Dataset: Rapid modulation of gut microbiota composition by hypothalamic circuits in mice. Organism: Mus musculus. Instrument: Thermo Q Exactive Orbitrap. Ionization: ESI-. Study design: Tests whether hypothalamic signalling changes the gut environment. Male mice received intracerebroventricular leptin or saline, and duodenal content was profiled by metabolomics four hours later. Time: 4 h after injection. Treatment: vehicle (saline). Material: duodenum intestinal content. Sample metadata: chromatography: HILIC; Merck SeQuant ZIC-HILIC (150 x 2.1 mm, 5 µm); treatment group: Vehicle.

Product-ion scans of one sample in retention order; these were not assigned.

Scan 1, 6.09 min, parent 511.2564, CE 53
vs [above 60% of base peak] | 79.958
s [25-60%] | 511.257
m [5-25%] | 80.966	91.992	106.982
w [below 5%] | 80.957	91.987	124.009	286.223	394.704

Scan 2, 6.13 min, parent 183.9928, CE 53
vs [above 60% of base peak] | 68.996
s [25-60%] | 69.999
m [5-25%] | 65.890	112.987	113.990	123.107
w [below 5%] | 103.048

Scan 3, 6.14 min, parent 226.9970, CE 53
vs [above 60% of base peak] | 52.680	53.382	60.291	64.431	67.434	71.014	80.999	166.797

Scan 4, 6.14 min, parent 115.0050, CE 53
vs [above 60% of base peak] | 71.014	91.990
s [25-60%] | 63.799	65.395	75.261	75.819	77.292

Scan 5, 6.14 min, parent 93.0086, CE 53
vs [above 60% of base peak] | 93.011
s [25-60%] | 61.077	65.015	68.002	75.033

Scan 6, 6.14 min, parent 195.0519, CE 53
vs [above 60% of base peak] | 59.014	91.990
s [25-60%] | 80.074	89.025	93.104	114.075	141.989

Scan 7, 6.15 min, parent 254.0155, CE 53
vs [above 60% of base peak] | 61.988
m [5-25%] | 142.429
w [below 5%] | 57.270	68.543	69.120	74.070	79.563	96.582	98.617	178.533	217.930

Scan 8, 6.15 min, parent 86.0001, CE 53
vs [above 60% of base peak] | 86.000
m [5-25%] | 52.945	60.581	63.881

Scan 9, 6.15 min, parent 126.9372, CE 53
vs [above 60% of base peak] | 82.947
m [5-25%] | 54.935	91.991	94.563

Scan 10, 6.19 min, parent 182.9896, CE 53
vs [above 60% of base peak] | 68.996
m [5-25%] | 112.987

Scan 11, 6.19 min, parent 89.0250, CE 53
vs [above 60% of base peak] | 89.025
w [below 5%] | 54.032	71.014	87.009

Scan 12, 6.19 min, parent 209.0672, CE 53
vs [above 60% of base peak] | 91.990
s [25-60%] | 80.966	103.087	108.968	114.932	144.105	206.260

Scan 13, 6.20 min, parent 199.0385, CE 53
vs [above 60% of base peak] | 91.993
s [25-60%] | 58.401	62.332	75.728	91.414	107.357	152.969	158.287

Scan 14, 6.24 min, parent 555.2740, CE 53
vs [above 60% of base peak] | 78.959	555.270
m [5-25%] | 70.904	91.989	195.823	339.977	549.802

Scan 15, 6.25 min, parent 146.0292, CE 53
vs [above 60% of base peak] | 52.516	65.208	87.233	91.992	95.137	137.439

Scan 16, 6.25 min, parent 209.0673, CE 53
vs [above 60% of base peak] | 66.717	69.688	70.781	79.744	91.990	204.421

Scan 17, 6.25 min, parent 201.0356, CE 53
vs [above 60% of base peak] | 56.783	59.554	89.093	112.969	126.282	162.557

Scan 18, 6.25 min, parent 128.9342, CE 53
vs [above 60% of base peak] | 84.944	91.992
s [25-60%] | 62.036	76.883

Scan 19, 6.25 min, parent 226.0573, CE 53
vs [above 60% of base peak] | 61.988	91.992
m [5-25%] | 51.028	71.892	110.138	155.855

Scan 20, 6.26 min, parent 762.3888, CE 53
vs [above 60% of base peak] | 79.958
s [25-60%] | 91.991	514.286
m [5-25%] | 80.966	106.982	408.247	534.815
w [below 5%] | 78.959	86.967	167.033	336.097

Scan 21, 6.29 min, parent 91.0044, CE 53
vs [above 60% of base peak] | 63.051	63.831	68.136	78.116	86.707
s [25-60%] | 51.186

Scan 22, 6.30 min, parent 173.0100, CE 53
vs [above 60% of base peak] | 91.989	91.994
s [25-60%] | 71.014	92.867

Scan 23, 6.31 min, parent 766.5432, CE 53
vs [above 60% of base peak] | 78.959	91.989
s [25-60%] | 91.996	766.549
m [5-25%] | 64.071	96.862	233.846	440.433

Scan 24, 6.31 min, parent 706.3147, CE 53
vs [above 60% of base peak] | 79.958
s [25-60%] | 514.285
m [5-25%] | 80.966	91.989	106.982	124.009	254.726	332.777	407.069
w [below 5%] | 52.074	74.875

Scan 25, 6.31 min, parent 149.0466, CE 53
vs [above 60% of base peak] | 61.971	68.962	69.049	72.005	77.063	77.903	80.904	85.049	92.108	96.117	99.019	105.078	119.019	123.897	129.036	135.146	144.991	145.135

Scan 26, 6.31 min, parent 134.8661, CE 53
vs [above 60% of base peak] | 92.026	134.867
s [25-60%] | 89.025
m [5-25%] | 65.014

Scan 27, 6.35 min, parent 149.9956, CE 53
vs [above 60% of base peak] | 149.996
s [25-60%] | 91.991	96.135	106.006

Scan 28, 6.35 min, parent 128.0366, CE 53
vs [above 60% of base peak] | 128.037
m [5-25%] | 62.384	85.726	91.991	96.896

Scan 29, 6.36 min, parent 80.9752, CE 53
vs [above 60% of base peak] | 68.274	68.839	74.066	77.659

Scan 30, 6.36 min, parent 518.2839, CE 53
vs [above 60% of base peak] | 81.954	518.289
m [5-25%] | 71.042	79.958	83.958	175.012	248.196	265.955

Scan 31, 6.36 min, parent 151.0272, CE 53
vs [above 60% of base peak] | 86.421	91.992	95.782	151.027
s [25-60%] | 55.877	58.082	58.147	92.251	114.735

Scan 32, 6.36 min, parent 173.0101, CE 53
vs [above 60% of base peak] | 73.785	87.010	91.989	118.218
s [25-60%] | 54.093	54.779	56.493

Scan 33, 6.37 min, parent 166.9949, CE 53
vs [above 60% of base peak] | 68.996
s [25-60%] | 55.118	62.867	64.748	91.990	93.313	96.424	104.260	105.957	138.391	155.620

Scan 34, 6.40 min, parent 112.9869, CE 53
vs [above 60% of base peak] | 68.996
w [below 5%] | 91.994	112.987

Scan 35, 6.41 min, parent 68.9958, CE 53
vs [above 60% of base peak] | 56.256	59.163	62.212	65.105

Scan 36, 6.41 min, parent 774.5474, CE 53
vs [above 60% of base peak] | 78.959
s [25-60%] | 91.989
m [5-25%] | 80.034	138.112	152.880	218.754	517.574	628.045	774.548

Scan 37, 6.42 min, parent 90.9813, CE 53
vs [above 60% of base peak] | 74.527	80.027

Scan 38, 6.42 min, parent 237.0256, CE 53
vs [above 60% of base peak] | 91.994
s [25-60%] | 91.987
m [5-25%] | 50.800	54.625	67.710	68.483	97.382	127.717

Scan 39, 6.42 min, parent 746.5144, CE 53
vs [above 60% of base peak] | 78.959	91.992
m [5-25%] | 307.926	673.665	732.151	746.516

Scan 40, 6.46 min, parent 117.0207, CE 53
vs [above 60% of base peak] | 73.030
m [5-25%] | 69.293	117.021
w [below 5%] | 60.639	71.206	74.386	78.632	83.737

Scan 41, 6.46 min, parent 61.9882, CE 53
vs [above 60% of base peak] | 61.988

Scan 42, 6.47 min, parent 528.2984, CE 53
vs [above 60% of base peak] | 79.958	528.299
m [5-25%] | 56.951	77.877	80.966	124.008	132.836	179.128

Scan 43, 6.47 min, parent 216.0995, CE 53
vs [above 60% of base peak] | 91.988	91.995
s [25-60%] | 76.901	84.085

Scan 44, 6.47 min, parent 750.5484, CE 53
vs [above 60% of base peak] | 78.960
m [5-25%] | 52.895	91.991	209.001	729.249	750.545

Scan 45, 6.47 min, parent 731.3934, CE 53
vs [above 60% of base peak] | 79.958	514.285
m [5-25%] | 58.978	88.958	194.837	205.207	376.379	414.487	715.094

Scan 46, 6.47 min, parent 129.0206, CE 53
vs [above 60% of base peak] | 51.090	82.329	84.943	85.976	91.144	91.993	117.467

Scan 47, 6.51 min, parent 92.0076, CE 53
vs [above 60% of base peak] | 62.716	65.957	66.146

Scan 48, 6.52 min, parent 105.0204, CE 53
vs [above 60% of base peak] | 105.021
s [25-60%] | 72.993
m [5-25%] | 59.014	75.009	91.992

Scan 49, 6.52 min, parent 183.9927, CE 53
vs [above 60% of base peak] | 68.996
s [25-60%] | 69.999
m [5-25%] | 80.082	91.990	112.987	113.991

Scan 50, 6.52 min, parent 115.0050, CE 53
vs [above 60% of base peak] | 53.323	55.861	57.404	61.306	75.759	91.989	94.098	96.503	107.028

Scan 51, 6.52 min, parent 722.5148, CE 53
vs [above 60% of base peak] | 78.959	91.992
s [25-60%] | 722.521
m [5-25%] | 174.863	200.802

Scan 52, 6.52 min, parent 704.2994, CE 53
vs [above 60% of base peak] | 79.958	91.989	514.284
m [5-25%] | 80.044	80.965	85.946	91.995	430.929

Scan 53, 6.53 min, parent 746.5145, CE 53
vs [above 60% of base peak] | 78.959
s [25-60%] | 91.990	199.226
m [5-25%] | 75.927	356.867

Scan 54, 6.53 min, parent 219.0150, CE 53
vs [above 60% of base peak] | 53.122	72.195	91.990	118.779	120.775	137.031

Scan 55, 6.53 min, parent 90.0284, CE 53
vs [above 60% of base peak] | 59.673	66.517	67.220	75.639	77.272	90.029

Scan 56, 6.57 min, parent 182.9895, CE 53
vs [above 60% of base peak] | 68.996
m [5-25%] | 112.987

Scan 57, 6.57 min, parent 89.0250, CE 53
vs [above 60% of base peak] | 89.025
w [below 5%] | 63.925	71.014	87.010

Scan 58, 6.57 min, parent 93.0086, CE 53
vs [above 60% of base peak] | 62.326	64.840	65.765	67.854	69.059	70.412	70.479	91.300

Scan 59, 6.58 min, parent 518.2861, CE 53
vs [above 60% of base peak] | 81.954	518.288
m [5-25%] | 79.958	81.962	82.962	83.953	83.958	91.993	95.007	108.978	307.794

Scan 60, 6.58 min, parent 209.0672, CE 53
vs [above 60% of base peak] | 91.992
m [5-25%] | 84.896	129.964	205.815

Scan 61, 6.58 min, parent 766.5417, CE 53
vs [above 60% of base peak] | 78.959
m [5-25%] | 249.018	473.374	496.174	718.472

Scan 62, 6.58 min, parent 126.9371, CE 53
vs [above 60% of base peak] | 82.947	91.994
s [25-60%] | 91.987
m [5-25%] | 86.030	100.856

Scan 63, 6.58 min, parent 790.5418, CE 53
vs [above 60% of base peak] | 78.960	91.993
s [25-60%] | 790.551
m [5-25%] | 58.899	62.005	295.035	532.210	542.893	585.268

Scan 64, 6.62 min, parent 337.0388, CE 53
vs [above 60% of base peak] | 91.990
s [25-60%] | 50.043	108.938	276.311

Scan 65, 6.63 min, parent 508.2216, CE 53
vs [above 60% of base peak] | 79.958
m [5-25%] | 80.966	91.991	93.974	106.982	192.036	328.159	330.175	508.223
w [below 5%] | 66.978

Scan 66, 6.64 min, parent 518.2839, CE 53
vs [above 60% of base peak] | 81.954	518.289
m [5-25%] | 79.958	83.958	108.978	115.106	259.005	337.728	395.429

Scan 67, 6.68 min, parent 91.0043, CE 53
vs [above 60% of base peak] | 51.441	51.519	56.260	62.141	66.543	66.950	68.232	71.385	76.037	79.131

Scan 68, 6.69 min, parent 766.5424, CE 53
vs [above 60% of base peak] | 78.959
s [25-60%] | 766.546
m [5-25%] | 91.990	97.963	199.792	283.265	342.968	466.529
w [below 5%] | 617.057

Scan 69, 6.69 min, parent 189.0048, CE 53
vs [above 60% of base peak] | 59.014	91.993
s [25-60%] | 101.107	185.025

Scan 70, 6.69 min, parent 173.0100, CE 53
vs [above 60% of base peak] | 91.989
s [25-60%] | 91.995
m [5-25%] | 63.902	156.115	160.862	167.899

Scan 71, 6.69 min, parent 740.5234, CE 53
vs [above 60% of base peak] | 78.959
s [25-60%] | 91.991	279.234	740.524
m [5-25%] | 55.066	62.964	93.888	164.865	281.248	328.691	347.767	359.986	713.372

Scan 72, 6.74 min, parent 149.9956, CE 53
vs [above 60% of base peak] | 91.991
s [25-60%] | 149.996
m [5-25%] | 91.996	148.126

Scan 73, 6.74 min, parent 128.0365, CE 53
vs [above 60% of base peak] | 91.993	128.037
s [25-60%] | 91.987
m [5-25%] | 119.862

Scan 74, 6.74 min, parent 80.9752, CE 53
vs [above 60% of base peak] | 60.077	60.903	73.787
